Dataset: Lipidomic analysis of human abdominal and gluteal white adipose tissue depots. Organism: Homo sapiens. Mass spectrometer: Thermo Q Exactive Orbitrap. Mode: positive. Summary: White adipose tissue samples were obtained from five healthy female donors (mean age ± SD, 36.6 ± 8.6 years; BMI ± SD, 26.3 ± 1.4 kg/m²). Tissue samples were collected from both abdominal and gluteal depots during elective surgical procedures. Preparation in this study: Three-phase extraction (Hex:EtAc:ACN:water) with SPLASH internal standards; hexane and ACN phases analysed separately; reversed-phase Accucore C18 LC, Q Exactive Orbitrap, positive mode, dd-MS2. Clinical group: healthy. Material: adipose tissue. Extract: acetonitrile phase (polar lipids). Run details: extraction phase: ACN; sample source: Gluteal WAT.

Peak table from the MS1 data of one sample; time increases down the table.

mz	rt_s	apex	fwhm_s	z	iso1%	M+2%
472.3644	171	9.0e4	19	-	-	-
628.4998	171	8.3e4	64	-	-	-
541.4513	171	7.5e4	16	-	-	-
420.2966	171	5.0e4	24	-	-	-
272.1861	171	4.8e4	51	-	-	-
269.1751	171	4.6e4	32	-	-	-
302.2332	171	4.0e4	75	-	-	-
442.1257	171	3.6e4	21	-	-	-
576.3787	174	1.9e5	8	-	-	-
532.3526	174	1.6e5	8	-	-	-
488.3260	174	1.6e5	11	-	-	-
584.4739	174	1.5e5	46	-	-	-
270.2796	174	1.2e5	16	-	-	-
497.4248	174	9.9e4	35	-	-	-
436.8713	174	6.8e4	94	-	-	-
453.3989	174	6.4e4	46	-	-	-
252.2174	174	4.4e4	121	-	-	-
408.2306	176	5.2e5	11	1	22	-
790.5896	176	5.1e5	13	1	42	13
400.3429	176	4.5e5	11	-	-	-
429.3195	176	1.4e5	22	-	-	-
504.3075	176	9.2e4	16	-	-	-
500.3591	176	9.0e4	11	-	-	-
428.3378	176	5.7e4	11	-	-	-
414.3586	176	5.1e4	29	-	-	-
288.2902	176	3.5e4	24	-	-	-
259.1696	179	5.8e5	11	-	-	-
402.3586	179	4.6e5	11	1	25	-
346.3322	179	1.6e5	11	-	-	-
464.4109	179	1.5e5	8	-	-	-
268.2124	179	6.3e4	123	-	-	-
321.2414	179	5.2e4	27	-	-	-
391.3422	179	4.1e4	13	-	-	-
363.8708	179	4.0e4	16	-	-	-
372.1667	179	4.0e4	40	-	-	-
376.2703	179	3.9e4	11	-	-	-
314.1474	179	3.8e4	32	-	-	-
404.3382	179	3.6e4	19	-	-	-
399.3589	182	2.3e5	11	-	-	-
384.3478	182	9.9e4	24	-	-	-
414.8683	182	8.0e4	129	-	-	-
509.8759	182	4.6e4	94	-	-	-
328.3214	184	1.4e5	48	-	-	-
298.2747	184	9.1e4	11	-	-	-
431.8588	184	4.5e4	102	-	-	-
430.9147	187	1.5e5	67	-	-	-
290.8671	187	7.9e4	102	-	-	-
299.3507	187	5.3e4	38	-	-	-
453.8613	187	4.7e4	13	-	-	-
333.3003	190	3.6e5	56	1	17	-
407.3374	190	3.6e5	13	-	-	-
328.3579	190	3.4e5	16	1	28	-
306.8523	190	2.0e5	147	-	-	-
362.9268	190	1.8e5	62	-	-	-
356.3893	190	9.7e4	62	-	-	-
689.4941	190	6.2e4	48	-	-	-
499.0795	190	5.9e4	67	-	-	-
385.8735	190	5.6e4	88	-	-	-
447.3481	190	5.3e4	27	-	-	-
624.4425	190	4.9e4	13	-	-	-
504.8594	190	4.7e4	35	-	-	-
460.3644	190	4.1e4	32	-	-	-
395.4003	192	4.2e5	11	1	33	-
289.2741	192	3.9e5	35	-	-	-
744.4448	192	3.0e5	13	1	45	-
411.1725	192	1.6e5	16	-	-	-
360.3629	192	1.0e5	13	-	-	-
456.2306	192	1.0e5	21	-	-	-
583.3782	192	9.2e4	59	-	-	-
581.4004	192	8.0e4	43	-	-	-
413.2670	192	7.4e4	64	-	-	-
398.3636	192	6.6e4	21	-	-	-
447.8448	192	5.7e4	104	-	-	-
561.3648	192	5.3e4	53	-	-	-
527.3683	192	5.1e4	80	-	-	-
463.1315	195	5.0e5	11	-	-	-
518.3228	195	4.0e5	13	-	-	-
749.4002	195	2.8e5	13	-	-	-
384.3110	195	2.0e5	13	2	49	-
306.3005	195	1.6e5	37	-	-	-
365.1062	195	1.5e5	139	-	-	-
640.3941	195	1.3e5	67	-	-	-
378.3583	195	1.2e5	30	-	-	-
368.8834	195	1.1e5	96	-	-	-
297.2793	195	7.8e4	21	-	-	-
420.8858	195	7.6e4	78	-	-	-
409.3724	195	7.3e4	30	-	-	-
477.3590	195	7.1e4	13	-	-	-
368.2202	195	6.3e4	62	-	-	-
379.9173	195	6.0e4	107	-	-	-
391.8299	195	5.7e4	113	-	-	-
437.8761	195	5.4e4	35	-	-	-
498.8426	195	5.1e4	115	-	-	-
320.3163	195	3.8e4	16	-	-	-
412.3062	198	2.8e5	11	-	-	-
392.2910	198	2.6e5	29	-	-	-
311.2562	198	2.2e5	21	-	-	-
400.1821	198	1.7e5	78	-	-	-
548.4525	198	1.4e5	11	-	-	-
601.4412	198	1.3e5	46	-	-	-
